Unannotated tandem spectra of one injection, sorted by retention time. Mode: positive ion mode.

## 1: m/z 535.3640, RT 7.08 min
strong (>30%): 353.1989
medium (5-30%): 231.0906 309.1347 335.1879 336.1933 351.1830 354.2040 371.2071 372.2091
weak (<5%): 355.2183

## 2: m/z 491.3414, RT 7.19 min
strong (>30%): 283.1583 301.1690
medium (5-30%): 265.1476 266.1546 302.1727
weak (<5%): 285.1699

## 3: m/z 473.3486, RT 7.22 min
strong (>30%): 167.0238 217.1278 223.0480 303.1833 322.2253 359.2089 377.2204
medium (5-30%): 149.0113 285.1746 304.1900

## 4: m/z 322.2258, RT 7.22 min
strong (>30%): 167.0193 285.1741 303.1841
medium (5-30%): 131.0006 149.0103 223.0477 267.1628 268.1669 285.2435 304.1863

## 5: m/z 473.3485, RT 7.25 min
strong (>30%): 112.0286 217.1262 223.0488 303.1834 322.2256 359.2107 377.2214
medium (5-30%): 130.9998 167.0238 321.1947

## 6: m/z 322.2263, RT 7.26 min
strong (>30%): 285.1746 303.1827
medium (5-30%): 131.0008 149.0129 167.0247 223.0542 267.1668 285.2438 301.1629 304.1900

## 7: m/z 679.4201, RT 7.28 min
strong (>30%): 303.1837 359.2094
medium (5-30%): 184.0733 267.1644 285.1750 321.1950 341.2004 377.2223 569.4069 570.4115

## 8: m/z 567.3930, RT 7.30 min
strong (>30%): 301.1695 303.1828
medium (5-30%): 267.1622 283.1558 285.1753 304.1854 321.1920 339.2146 359.2100 567.3925

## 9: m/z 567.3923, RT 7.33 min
strong (>30%): 301.1694 303.1867 321.1918
medium (5-30%): 283.1571 285.1707 304.1868 315.1532 337.1691 359.2071 567.3870

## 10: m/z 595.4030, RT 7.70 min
strong (>30%): 317.1785 335.1894
medium (5-30%): 318.1832 336.1910
weak (<5%): 301.2047

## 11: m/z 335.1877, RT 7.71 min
strong (>30%): 317.1797 335.1877
medium (5-30%): 143.0004 153.9944 166.9976 172.9893 174.9862 191.0007 318.1817 333.1469

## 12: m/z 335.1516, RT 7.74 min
strong (>30%): 174.9898 317.1778
medium (5-30%): 149.0128 165.0024 167.0000 177.0200 189.0070 213.0237 318.1775 333.1652

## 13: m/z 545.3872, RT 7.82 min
strong (>30%): 317.1784 335.1884
medium (5-30%): 301.2016 318.1793 336.1923
weak (<5%): 86.0977 191.0066 211.0654 323.2048 451.1885

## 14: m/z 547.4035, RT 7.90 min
strong (>30%): 311.1889 329.1986
medium (5-30%): 293.1778 294.1813 312.1937 330.2014

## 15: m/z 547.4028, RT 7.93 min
strong (>30%): 311.1883 329.1998
medium (5-30%): 293.1789 312.1895 330.2067 331.2045 478.3151
weak (<5%): 311.2715 313.2206 347.2060

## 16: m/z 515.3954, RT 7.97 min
strong (>30%): 223.0483 231.1417 313.1994 331.2149 350.2553 387.2403
medium (5-30%): 112.0286 149.0131 167.0213 405.2567

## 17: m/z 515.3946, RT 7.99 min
strong (>30%): 167.0219 223.0498 231.1431 313.2028 331.2157 350.2590
medium (5-30%): 149.0114 295.1930 350.7587 387.2432

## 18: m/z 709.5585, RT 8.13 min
strong (>30%): 353.2667 379.2818
medium (5-30%): 354.2687 380.2852
weak (<5%): 184.0750

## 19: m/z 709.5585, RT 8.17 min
strong (>30%): 353.2662 379.2815
medium (5-30%): 184.0710 337.1687 354.2668 380.2863
weak (<5%): 339.1584

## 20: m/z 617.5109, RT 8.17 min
strong (>30%): 335.1669 337.1658 617.5120
medium (5-30%): 225.0412 334.1715 338.1732 339.1631 352.1848 477.9849 540.0031

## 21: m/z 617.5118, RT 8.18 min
strong (>30%): 335.1687 337.1669 540.0056 617.5089
medium (5-30%): 313.2763 334.1678 338.1656 353.1786 477.9906 558.0164

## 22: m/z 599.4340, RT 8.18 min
strong (>30%): 319.1950 337.2049
medium (5-30%): 338.2069 355.2160
weak (<5%): 320.1977

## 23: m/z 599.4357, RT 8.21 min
strong (>30%): 337.2050
medium (5-30%): 319.1953 320.1999 338.2075 355.2160
weak (<5%): 321.2022 356.2144

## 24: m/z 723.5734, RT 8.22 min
strong (>30%): 379.2824
medium (5-30%): 184.0722 337.2017 367.2776 368.2856 369.2137 380.2809
weak (<5%): 245.0209 365.1003 369.2857

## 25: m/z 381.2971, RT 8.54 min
strong (>30%): 149.0110 170.9956 174.9898 185.0105 189.0070 195.0674
medium (5-30%): 157.0143 187.0059 191.0025 199.0244

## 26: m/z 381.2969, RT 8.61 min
strong (>30%): 170.9934 174.9892 185.0099 189.0056 199.0246 203.0194 381.2994
medium (5-30%): 156.9780 157.0162 181.0495

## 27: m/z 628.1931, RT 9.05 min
strong (>30%): 223.0631 225.0430 285.0080 299.0605 355.0702 356.0703
medium (5-30%): 300.0597 357.0757 359.0292 371.0984

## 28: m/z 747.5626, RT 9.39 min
strong (>30%): 603.5314 604.5352
medium (5-30%): 184.0737 263.2367 602.5228 605.5423 606.5473
weak (<5%): 135.1188 361.2715 387.2918

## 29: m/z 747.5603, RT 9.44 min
strong (>30%): 603.5319 604.5365
medium (5-30%): 184.0724 263.2356 361.2716 602.5208 605.5402 606.5428
weak (<5%): 306.2782 387.2867

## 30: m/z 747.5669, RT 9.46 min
strong (>30%): 603.5314 604.5359
medium (5-30%): 184.0744 602.5206 605.5420 606.5510
weak (<5%): 95.0885 135.1160 263.2405 306.2794

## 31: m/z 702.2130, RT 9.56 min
strong (>30%): 184.0734 223.0632 299.0604 355.0707 359.0302
medium (5-30%): 225.0485 281.0504 356.0711 357.0667 429.0909

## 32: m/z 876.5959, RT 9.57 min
strong (>30%): 603.5338 604.5409
medium (5-30%): 149.1327 158.0825 220.0304 263.2376 267.7931 274.0635 305.9897 822.5555

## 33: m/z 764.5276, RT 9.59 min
strong (>30%): 184.0722 623.5003 625.5206
medium (5-30%): 164.0097 185.0730 341.3028 601.5167 626.5167 627.5308 764.5166

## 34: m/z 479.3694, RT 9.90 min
strong (>30%): 93.0755 107.0519 139.1203 196.1750 209.0678 251.0640 253.0395 337.2720 425.1729 479.3764

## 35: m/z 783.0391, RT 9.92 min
strong (>30%): 184.0739
medium (5-30%): 157.1218 203.1244 291.2184 359.2007 417.2362 475.2850 533.3359 591.3815 708.4604

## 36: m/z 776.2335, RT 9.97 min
strong (>30%): 299.0621 355.0698 356.0698 359.0267
medium (5-30%): 223.0612 285.0084 300.0623 371.1006 373.0817 429.0939

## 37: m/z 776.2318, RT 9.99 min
strong (>30%): 223.0629 299.0620 355.0678 356.0730 359.0284
medium (5-30%): 167.0552 285.0060 357.0681 371.1056 429.0895

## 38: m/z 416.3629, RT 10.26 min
strong (>30%): 151.0757
medium (5-30%): 150.0664 152.0797 177.0909 191.1051 416.3614
weak (<5%): 123.0810 164.0833 173.0944 192.1114

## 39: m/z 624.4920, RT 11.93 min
strong (>30%): 622.0294
medium (5-30%): 477.9893 540.0064
weak (<5%): 331.9485 455.9870

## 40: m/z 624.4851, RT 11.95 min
strong (>30%): 622.0297
medium (5-30%): 477.9871 540.0062
weak (<5%): 475.9969 558.0092

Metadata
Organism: Homo sapiens
Mass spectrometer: maXis
Clinical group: healthy
Method: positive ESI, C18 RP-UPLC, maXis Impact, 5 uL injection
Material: breast milk
Extract: methanol-water (4:1)
Accession: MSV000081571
